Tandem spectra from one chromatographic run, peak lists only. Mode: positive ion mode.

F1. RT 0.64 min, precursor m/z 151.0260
(68.981 999) (110.008 388) (66.018 338) (86.992 266) (128.019 215) (69.982 158) (96.988 114) (70.979 97) (82.014 81) (83.015 68) (111.009 56) (112.008 55) (67.019 51) (68.018 46) (84.013 42) (88.989 34) (129.026 28) (130.015 26) (98.000 25)

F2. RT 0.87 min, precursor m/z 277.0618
(113.071 999) (95.062 261) (114.074 108) (94.533 51)

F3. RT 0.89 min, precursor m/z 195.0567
(121.065 999) (91.054 472) (77.038 392) (93.070 375) (103.055 197) (149.061 187) (81.069 147) (79.054 119) (81.033 108) (95.054 54) (105.069 47) (94.072 42) (109.062 42) (137.060 38) (105.047 38) (131.048 38) (78.043 37) (159.047 32) (119.052 32) (107.049 31) (71.011 29) (122.073 26) (92.059 24) (126.024 22) (104.057 21) (135.055 21)

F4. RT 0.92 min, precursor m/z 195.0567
(121.065 999) (91.054 564) (77.038 444) (93.070 384) (103.055 262) (149.060 217) (81.069 150) (79.053 150) (81.033 102) (122.067 100) (131.046 96) (105.071 83) (105.045 74) (159.044 45) (92.056 42) (94.076 32) (104.058 31) (65.037 29) (150.061 26) (151.050 25) (95.049 22) (120.050 21)

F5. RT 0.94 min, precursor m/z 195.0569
(121.065 999) (91.055 493) (93.070 418) (77.038 403) (103.055 246) (149.059 199) (81.070 196) (79.053 156) (122.068 85) (81.033 80) (105.067 68) (92.058 62) (150.062 47) (131.051 41) (95.050 36) (109.065 35) (78.042 32) (104.060 31) (159.049 30) (106.051 29) (94.073 25) (65.038 23) (133.064 23) (67.052 23) (134.039 23) (82.035 22) (151.072 21) (107.050 21) (147.060 20) (132.058 19) (177.051 19)

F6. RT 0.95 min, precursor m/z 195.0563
(121.065 999) (77.038 444) (91.054 401) (93.070 359) (149.060 271) (103.054 246) (81.070 119) (79.055 98) (122.068 88) (81.033 85) (78.044 50) (105.047 47) (131.051 41) (105.068 40) (95.046 33) (104.059 30) (134.035 29) (107.049 27) (151.041 25) (159.044 24) (133.065 20) (65.039 19) (92.064 19) (150.061 18) (110.061 18) (89.061 17) (94.070 17) (82.071 16) (71.013 15) (95.084 15) (177.054 15)

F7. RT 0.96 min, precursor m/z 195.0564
(121.064 999) (91.054 438) (77.038 355) (93.070 316) (103.053 225) (149.059 162) (81.069 123) (105.043 82) (81.033 75) (79.055 70) (122.068 68) (131.050 55) (105.068 48) (107.048 48) (95.050 45) (78.041 36) (92.061 34) (65.042 25) (104.054 24) (94.073 23) (134.059 20) (132.054 18) (109.065 17) (120.055 17) (94.041 16) (177.056 15) (151.071 15) (159.050 14) (102.043 14) (150.065 14) (69.035 13)

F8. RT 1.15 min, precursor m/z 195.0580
(121.065 999) (91.053 461) (93.070 441) (77.039 341) (103.056 183) (149.061 167) (81.069 107) (79.052 76) (122.069 71) (107.050 61) (150.064 50) (95.048 45) (105.044 44) (105.072 39) (104.057 38) (159.038 34) (131.054 31) (78.042 29) (71.011 26)

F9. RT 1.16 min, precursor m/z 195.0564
(121.064 999) (91.055 483) (77.039 390) (93.069 378) (103.053 238) (149.059 192) (79.055 93) (81.069 79) (122.067 73) (105.045 53) (107.047 50) (92.060 41) (95.055 39) (134.113 39) (105.070 37) (131.053 37) (81.040 30) (150.067 26)

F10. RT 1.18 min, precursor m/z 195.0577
(121.064 999) (91.054 457) (77.038 416) (93.071 404) (103.054 250) (149.059 197) (79.054 130) (78.044 93) (81.072 86) (131.048 70) (81.031 61) (122.069 54) (95.053 52) (105.050 49) (159.044 44) (94.077 40) (120.048 37) (104.058 32) (107.049 30) (123.074 28) (119.047 26) (150.063 26) (102.046 24)

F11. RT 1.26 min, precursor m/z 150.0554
(77.038 999) (91.056 695) (121.066 276) (103.053 169) (93.067 133) (78.044 104) (105.048 100) (92.059 90) (81.067 68) (81.033 63) (95.048 56) (79.052 55)

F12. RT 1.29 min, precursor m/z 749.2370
(195.065 999) (213.076 740) (177.055 101) (196.068 88) (214.079 79) (149.059 75) (167.069 56) (163.060 29) (357.120 28) (375.133 22) (339.111 19) (325.115 19) (197.074 12) (121.064 12)

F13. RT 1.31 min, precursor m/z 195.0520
(121.064 999) (91.055 426) (77.038 397) (93.070 320) (103.054 234) (149.060 197) (122.066 124) (81.070 88) (105.068 72) (131.049 64) (79.054 58) (81.034 46) (105.042 45) (95.046 42) (107.050 39) (78.042 33) (159.044 31) (94.071 31) (132.069 29) (119.048 25) (177.061 23) (92.055 22) (135.043 20) (148.047 20)

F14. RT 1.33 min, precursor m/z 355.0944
(163.039 999) (195.065 235) (177.054 183) (149.060 167) (164.044 124) (145.029 72) (121.065 65) (89.039 46) (181.043 44) (93.068 37)

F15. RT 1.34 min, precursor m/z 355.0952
(163.038 999) (195.064 226) (149.058 147) (177.054 112) (164.041 98) (121.057 50) (89.041 45) (145.029 40) (181.047 30)

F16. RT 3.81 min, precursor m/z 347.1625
(185.118 999) (81.069 231) (121.099 195) (167.104 178) (186.120 145) (93.070 107) (139.113 99) (85.028 87) (123.114 87) (167.140 62) (125.058 56) (122.124 49)

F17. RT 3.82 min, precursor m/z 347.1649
(185.117 999) (121.103 156) (186.117 153) (139.114 124) (81.071 117) (167.106 89) (85.030 59) (125.057 56) (81.105 47) (123.112 43) (95.091 40)

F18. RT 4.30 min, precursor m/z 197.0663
(81.070 999) (105.070 249) (79.052 215) (133.064 169) (82.071 74) (77.042 72) (91.056 72) (95.083 67) (93.072 64) (67.065 57) (135.081 53) (161.059 47)

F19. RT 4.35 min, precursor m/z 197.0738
(81.069 999) (105.070 253) (79.053 236) (133.067 143) (95.086 66) (161.054 65) (103.051 52) (77.042 50) (123.081 49) (109.065 43) (67.053 43) (82.069 43) (151.076 42) (93.076 40)

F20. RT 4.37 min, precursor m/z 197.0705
(81.069 999) (79.054 238) (105.069 198) (133.064 149) (67.052 77) (82.070 70) (91.056 61) (151.074 46) (109.069 36) (161.060 33) (118.037 32) (152.077 29) (77.039 27) (103.055 27)

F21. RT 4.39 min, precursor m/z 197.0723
(81.070 999) (133.065 222) (105.071 219) (79.052 124) (82.074 94) (151.073 83) (99.010 76) (103.056 70) (123.078 66) (77.040 66) (134.071 54) (106.073 40) (109.067 40) (162.065 38) (110.025 37) (121.068 36)

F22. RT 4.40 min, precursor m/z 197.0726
(81.070 999) (105.071 200) (133.063 156) (79.054 154) (151.071 106) (82.072 85) (95.082 72) (77.037 63) (93.070 60) (103.054 56) (107.063 43) (161.091 42) (91.055 41) (115.054 39) (161.061 38) (118.056 29)

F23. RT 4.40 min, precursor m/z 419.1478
(179.070 999) (197.081 961) (151.074 587) (239.089 188) (180.072 135) (161.056 130) (198.084 128) (81.069 104) (133.065 91) (109.065 85) (135.077 63) (169.087 58) (152.079 41) (257.110 39) (161.095 30) (181.086 26) (99.009 20) (145.045 18) (82.072 17) (240.093 17) (105.069 16) (199.088 16)

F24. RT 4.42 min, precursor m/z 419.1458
(179.070 999) (197.081 900) (151.075 483) (161.061 218) (198.085 133) (180.074 115) (81.070 101) (239.095 93) (133.064 83) (152.082 70) (135.081 59) (109.067 55) (169.084 36) (240.090 32) (199.087 26) (197.152 19) (162.065 19) (181.069 16) (71.011 14) (150.158 14)

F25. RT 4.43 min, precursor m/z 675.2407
(197.080 999) (179.069 519) (239.092 318) (198.085 190) (257.100 161) (161.067 69) (323.127 61) (367.223 61) (151.084 51) (401.135 49)

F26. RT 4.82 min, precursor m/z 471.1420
(163.040 999) (85.028 379) (325.091 261) (129.053 234) (71.050 187) (164.043 152) (147.066 116) (181.048 62) (83.059 57) (97.029 56) (130.048 52) (71.016 40) (291.086 38)

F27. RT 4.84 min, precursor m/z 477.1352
(163.040 999) (164.041 131) (325.094 114) (135.049 50) (97.029 44) (326.108 40) (181.052 31) (153.049 30) (145.025 28) (127.037 27) (265.086 23) (177.053 20) (136.044 19) (181.097 18) (153.074 18) (217.041 17) (198.098 17)

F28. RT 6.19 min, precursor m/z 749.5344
(357.263 999) (339.254 736) (321.241 376) (340.255 181) (358.268 175) (303.235 158) (322.245 139) (341.267 95) (323.233 52) (257.248 46) (617.055 44) (359.276 42)

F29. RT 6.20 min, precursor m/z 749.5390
(339.252 999) (357.264 898) (321.240 440) (358.269 247) (303.233 216) (340.256 140) (322.245 92) (286.234 37) (95.101 36) (375.309 36) (359.274 34)

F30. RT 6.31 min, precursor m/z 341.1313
(137.059 999) (175.073 235) (251.109 235) (161.059 225) (231.083 141) (133.066 128) (279.097 118) (219.075 112) (252.107 112) (199.073 100) (138.062 95) (291.097 93) (311.151 88) (247.073 86) (105.067 80) (171.083 79) (147.078 73) (109.104 70) (220.076 70) (292.115 70) (249.084 69) (187.077 67) (201.158 65) (129.091 63) (277.081 62) (281.118 62) (122.048 61) (198.962 61) (151.131 60) (95.086 59) (109.064 59) (167.072 57) (260.079 56) (176.076 52) (188.071 51) (269.237 51)

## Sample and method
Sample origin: Eremophila galeata
MS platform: micrOTOF-Q II
Run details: phylogenetic clade: h11; material: leaf extract; setting: eremean
Data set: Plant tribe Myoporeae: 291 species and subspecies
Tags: Eremophila, Scrophulariaceae, Myoporeae, diterpenoid, serrulatane, viscidane
